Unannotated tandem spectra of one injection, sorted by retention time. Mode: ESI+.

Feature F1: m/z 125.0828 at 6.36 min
89.0590 5
90.9762 13
98.9610 100
99.9680 11
100.9566 56
115.9640 65

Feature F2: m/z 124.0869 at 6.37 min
74.9365 7
89.0590 5
90.9762 13
98.9610 100
99.9680 11
100.9566 56
115.9640 65
124.0865 6

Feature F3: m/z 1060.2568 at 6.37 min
74.9365 7
89.0590 5
90.9762 13
98.9610 100
99.9680 11
100.9566 56
115.9640 65
124.0865 6
124.9596 22
126.9599 5
133.0859 5
139.9880 7
140.0686 13
174.8628 13
215.8890 22
217.8846 10
226.9506 6
243.8837 6
250.8626 5
306.8938 6
772.4290 5
1060.2560 17

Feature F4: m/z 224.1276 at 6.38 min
74.9365 7
83.9295 6
89.0590 5
90.9762 13
98.9610 100
99.9680 11
100.9566 56
115.9640 65
124.0865 6
124.9596 22
126.9599 5
133.0859 5
139.9880 7
140.0686 13
174.8628 13
215.8890 22
217.8846 10

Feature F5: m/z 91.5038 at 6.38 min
74.9365 100
83.9295 95
89.0590 70

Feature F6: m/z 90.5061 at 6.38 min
74.9365 100
83.9295 95

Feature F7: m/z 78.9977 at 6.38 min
74.9365 100

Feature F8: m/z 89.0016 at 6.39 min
74.9365 100
83.9295 95

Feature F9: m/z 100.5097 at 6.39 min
74.9365 7
83.9295 6
89.0590 5
90.9762 13
98.9610 100

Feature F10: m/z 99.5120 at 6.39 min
74.9365 54
83.9295 51
89.0590 37
90.9762 100

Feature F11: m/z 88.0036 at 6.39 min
74.9365 100
83.9295 95

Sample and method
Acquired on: SYNAPT G2-Si
Run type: blank
Method: SYNAPT G2-Si, ion mobility LC-MS
Dataset: Evaluation of Ion Mobility Spectrometry for Improving Constitutional Assignment in Natural Products Mixtures
